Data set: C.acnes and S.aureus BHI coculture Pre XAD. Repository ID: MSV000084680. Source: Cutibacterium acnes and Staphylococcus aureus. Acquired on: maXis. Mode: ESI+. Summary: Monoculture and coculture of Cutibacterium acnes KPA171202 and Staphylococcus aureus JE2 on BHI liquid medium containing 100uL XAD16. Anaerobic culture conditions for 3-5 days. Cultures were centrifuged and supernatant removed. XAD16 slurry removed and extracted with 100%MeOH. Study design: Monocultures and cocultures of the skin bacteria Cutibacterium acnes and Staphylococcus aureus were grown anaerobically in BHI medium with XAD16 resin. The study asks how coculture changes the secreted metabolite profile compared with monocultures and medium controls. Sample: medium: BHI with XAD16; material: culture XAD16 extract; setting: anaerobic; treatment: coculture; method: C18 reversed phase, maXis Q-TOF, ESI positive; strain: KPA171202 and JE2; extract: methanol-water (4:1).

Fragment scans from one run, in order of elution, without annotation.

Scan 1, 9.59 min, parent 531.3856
m/z  Intensität
128.0599  4
130.0554  3
131.0538  4
133.0737  4
139.1137  6
149.0594  4
151.1492  4
157.0489  5
165.0909  14
167.0722  4
175.1323  3
176.0682  4
177.0387  4
181.1162  9
211.1483  4
221.0974  4
227.0972  5
239.1821  5
253.1739  5
257.1473  5
258.0998  5
381.2880  4
383.0812  8
396.1687  4
490.2837  4
529.3341  5
529.3672  5
531.3861  100

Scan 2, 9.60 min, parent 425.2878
m/z  Intensität
96.0928  2
120.0866  2
155.0708  2
165.0977  3
177.1258  2
179.0054  2
181.0758  2
196.0601  2
198.9929  3
203.1035  2
206.0822  2
211.1532  2
214.9857  2
224.1249  3
229.1117  2
231.0887  3
239.1416  2
247.0091  4
266.1179  2
278.1515  2
297.1236  2
315.1168  4
324.3235  14
379.2187  2
382.2635  2
423.2266  2
423.2865  2
425.2866  100

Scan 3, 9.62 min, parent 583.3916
m/z  Intensität
117.0906  14
175.1329  20
205.1729  12
223.1460  18
251.1383  12
279.2030  23
280.1536  13
311.1612  19
317.1902  21
325.2143  15
326.2183  13
335.1935  42
354.2277  17
363.2617  29
364.2679  19
389.2483  14
409.2696  36
421.2584  96
422.2700  15
423.2886  26
447.2865  17
475.9879  12
497.3557  34
521.3875  28
558.0181  52
581.3680  12
581.4205  23
583.3909  100

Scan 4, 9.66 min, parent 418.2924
m/z  Intensität
100.0408  3
107.0435  3
112.0529  3
135.0786  3
136.0538  4
157.1324  4
161.0972  3
166.1185  3
171.0657  4
174.9769  4
201.1200  3
208.1296  3
236.1324  3
241.1284  3
257.0971  3
263.1350  4
279.1700  5
280.1754  3
289.0030  4
289.1726  3
306.1725  17
307.1654  4
322.2102  3
336.2296  4
381.2865  12
416.1772  3
416.2738  3
418.2924  100

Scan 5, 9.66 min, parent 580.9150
m/z  Intensität
117.0888  34
175.1327  81
176.0658  14
186.1253  18
233.1756  51
244.1646  17
291.2187  30
307.2014  29
313.1973  37
325.2121  40
331.2116  37
332.2166  15
335.1974  30
367.2203  25
371.2428  49
387.2336  15
389.2527  100
409.2755  25
437.3318  25
447.2942  67
487.3199  27
497.3649  17
505.3383  77
506.3422  18
521.3935  42
563.3761  25
578.2995  15
579.3934  18

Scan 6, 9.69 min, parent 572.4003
m/z  Intensität
117.0910  44
118.0986  11
157.1221  12
175.1346  47
177.1145  8
197.1097  9
233.1738  54
255.1582  12
271.1926  8
291.2130  12
309.2199  8
313.1971  49
331.2092  53
332.2128  8
371.2377  23
387.2412  17
389.2524  77
390.2544  16
429.2829  17
445.2752  26
447.2913  100
448.2964  19
503.3245  13
505.3352  48
506.3315  11
561.3551  10
563.3785  37
564.4008  10

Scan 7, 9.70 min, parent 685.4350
m/z  Intensität
120.0790  1
132.0085  1
133.0887  1
135.1148  1
155.0916  1
159.0842  1
171.0766  1
197.1241  1
207.1038  1
210.1117  1
243.1322  1
251.1299  1
263.1262  1
272.1632  1
278.1600  1
295.1635  1
322.1715  1
355.2161  1
441.2114  1
496.2803  1
497.2722  1
552.3275  1
607.4283  1
608.4388  1
609.3906  1
622.4523  1
629.4155  2
685.4354  100

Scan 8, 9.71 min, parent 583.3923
m/z  Intensität
117.0930  5
175.1325  7
177.1400  2
229.0936  2
233.1786  2
255.1563  2
291.2176  2
313.1986  5
325.2126  2
331.2119  6
332.2133  3
371.2424  2
387.2345  2
389.2507  14
390.2532  4
421.2546  4
422.2569  2
429.2762  2
445.2737  3
447.2940  11
448.2936  5
505.3326  11
506.3347  5
521.3950  2
558.0185  4
563.3784  5
564.3825  2
583.3930  100

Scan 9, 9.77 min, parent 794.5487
m/z  Intensität
132.1021  17
136.0627  5
439.2025  12
495.2643  73
496.2685  30
551.3275  100
552.3325  36
553.3411  6
607.3895  98
608.3897  30
609.3944  14
663.4518  64
664.4569  34
665.4578  12

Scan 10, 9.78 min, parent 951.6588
m/z  Intensität
99.0763  1
128.1051  2
145.0641  2
157.1211  3
175.1274  2
193.0936  1
211.1367  2
244.1400  2
285.1753  2
285.1996  1
291.1477  2
292.2011  3
348.1828  2
383.1555  1
431.2220  1
462.3619  1
487.2661  2
546.3315  2
623.4186  2
661.4207  1
685.4326  4
951.6612  100

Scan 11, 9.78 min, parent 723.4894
m/z  Intensität
439.2039  11
495.2637  42
496.2687  13
551.3279  50
552.3325  17
607.3891  35
608.3956  13
663.4544  16
664.4575  7
685.4344  100
686.4383  28

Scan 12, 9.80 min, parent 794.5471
m/z  Intensität
132.1017  23
136.0629  9
439.2024  8
495.2647  74
496.2676  27
497.2712  6
551.3286  100
552.3301  31
553.3396  5
607.3900  100
608.3926  36
609.4092  5
663.4512  59
664.4577  28
665.4606  4

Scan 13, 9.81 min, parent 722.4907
m/z  Intensität
439.2031  15
440.2108  5
495.2657  76
496.2698  21
551.3284  74
552.3329  27
607.3911  63
608.3943  28
609.3994  6
663.4539  29
664.4576  11
685.4347  100
686.4368  4

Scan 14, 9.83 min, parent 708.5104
m/z  Intensität
133.0879  5
197.1252  7
223.1113  5
223.1514  6
244.1299  10
261.1416  5
305.1604  4
334.1790  7
357.0689  5
366.2149  4
437.1909  5
439.2018  25
440.2083  6
495.2663  100
496.2652  34
497.2660  10
507.3027  5
551.3251  86
552.3304  38
553.3278  7
607.3885  73
608.3967  38
609.3974  14
663.4510  56
664.4537  27
665.4614  7
705.4224  5
706.4743  4

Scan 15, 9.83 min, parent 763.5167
m/z  Intensität
98.0715  9
101.0716  100
102.0731  9
102.0925  36
103.0959  4
244.1269  12
320.1609  4
325.1709  5
449.3512  4
495.2711  10
496.2744  4
551.3243  16
607.3904  20
608.3862  5
663.4532  5

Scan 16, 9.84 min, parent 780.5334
m/z  Intensität
116.0720  12
118.0863  23
120.1031  6
439.2038  20
440.2110  6
495.2647  83
496.2706  22
497.2671  6
551.3273  98
552.3307  54
553.3357  9
607.3926  100
608.3947  37
609.3945  8
663.4536  74
664.4574  28
665.4680  7

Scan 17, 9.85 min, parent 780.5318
m/z  Intensität
116.0761  4
117.1032  5
118.0867  16
120.1009  8
439.1985  12
440.2006  4
495.2657  79
496.2740  30
551.3282  100
552.3324  31
553.3293  10
607.3883  85
608.3920  40
609.4001  9
663.4549  54
664.4551  33
665.4610  8

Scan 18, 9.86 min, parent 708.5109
m/z  Intensität
244.1320  13
439.2037  16
495.2670  97
496.2662  23
551.3265  100
552.3311  43
553.3359  8
607.3909  76
608.3912  32
609.4042  6
663.4536  45
664.4572  17

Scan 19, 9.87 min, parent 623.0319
m/z  Intensität
269.9382  4
289.9435  6
331.9533  11
351.9604  8
353.9553  5
373.9644  4
393.9698  21
395.9635  4
413.9762  13
415.9715  12
455.9882  18
457.9807  5
475.9934  23
477.9888  36
478.9890  5
540.0050  100
541.0087  12
558.0167  33
559.0195  5
623.0317  100

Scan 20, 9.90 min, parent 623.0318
m/z  Intensität
289.9445  7
331.9551  11
351.9580  9
353.9532  4
393.9708  23
413.9764  15
415.9724  14
455.9868  18
457.9842  7
475.9933  21
477.9900  40
478.9901  5
540.0052  97
541.0089  12
558.0162  31
623.0311  100

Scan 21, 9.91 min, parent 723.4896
m/z  Intensität
439.2027  8
495.2650  55
496.2679  18
497.2708  4
551.3282  55
552.3312  22
607.3900  40
608.3915  16
609.3949  4
663.4528  22
664.4555  10
685.4338  100
686.4387  26

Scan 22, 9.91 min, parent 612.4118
m/z  Intensität
117.0919  9
157.1076  3
157.1245  6
175.1308  11
186.1245  7
197.1177  3
205.0890  3
233.1736  13
290.1419  3
291.2124  4
292.2166  3
308.1486  12
313.1963  7
331.2041  6
332.2074  3
371.2428  4
389.2510  31
390.2467  5
445.2750  5
447.2910  33
448.2995  9
487.3214  4
505.3387  17
506.3421  4
554.3952  4
561.3600  6
563.3745  15
612.4139  100

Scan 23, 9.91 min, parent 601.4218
m/z  Intensität
97.0663  11
115.0791  10
117.0920  62
175.1336  61
233.1758  27
241.1050  22
291.2118  10
313.1973  40
314.2137  10
331.2084  34
362.1842  11
389.2522  100
390.2556  14
391.2573  13
418.2455  15
425.3120  9
447.2942  71
448.2969  13
474.3106  12
503.3384  9
505.3352  40
506.3347  15
507.3431  9
521.4053  11
543.3715  11
561.3613  13
563.3773  29
564.3874  20

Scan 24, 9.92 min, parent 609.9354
m/z  Intensität
117.0928  47
157.1207  18
175.1321  43
176.1328  17
193.1407  16
233.1739  66
242.1046  19
255.1537  26
280.1596  14
291.2164  33
305.1490  14
308.1483  24
313.2053  28
314.2026  18
331.2118  36
362.1789  13
371.2411  21
389.2511  100
390.2546  21
447.2893  82
448.3003  24
495.2502  15
505.3292  48
506.3406  15
563.3724  42
607.3761  16
608.3716  29
608.4174  18

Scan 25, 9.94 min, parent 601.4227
m/z  Intensität
99.0832  21
117.0920  43
157.1202  18
159.1357  10
175.1339  63
197.1111  11
233.1750  51
255.1549  9
259.0909  9
271.1360  11
291.2230  23
313.1975  22
331.2110  46
371.2399  37
372.2476  10
389.2509  100
390.2591  33
429.2794  13
447.2932  97
448.2986  34
474.2996  10
487.3099  10
505.3347  86
506.3344  12
521.3986  13
561.3710  9
563.3690  35
564.3796  13

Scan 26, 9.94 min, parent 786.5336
m/z  Intensität
122.0987  6
124.0876  100
125.0823  29
495.2651  13
551.3277  16
552.3279  6
607.3867  18
663.4503  14
664.4557  6

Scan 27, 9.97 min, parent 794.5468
m/z  Intensität
132.1021  25
439.1998  9
495.2653  76
496.2699  28
497.2717  5
551.3277  100
552.3310  39
553.3361  7
607.3899  94
608.3940  38
609.3964  10
663.4520  69
664.4573  34
665.4617  7

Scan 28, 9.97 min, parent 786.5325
m/z  Intensität
124.0874  100
125.0815  26
495.2657  18
496.2679  4
551.3279  20
552.3307  7
607.3895  14
608.3934  7
663.4479  9

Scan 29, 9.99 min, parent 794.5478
m/z  Intensität
132.1021  28
439.2031  10
495.2648  72
496.2696  19
551.3269  100
552.3297  36
553.3345  6
607.3901  90
608.3937  34
609.3946  4
663.4529  56
664.4549  29
665.4557  5

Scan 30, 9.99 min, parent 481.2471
m/z  Intensität
121.1032  5
123.0378  6
149.0249  5
158.0367  5
160.0002  5
191.0042  5
209.0899  6
223.0913  9
237.1640  6
245.1130  6
248.0508  5
267.0560  6
282.2771  7
295.1723  5
329.1645  6
425.1908  13
426.1873  10
434.1913  13
435.1958  6
478.2719  8
479.2640  14
479.3265  7
479.3761  7
481.2506  100
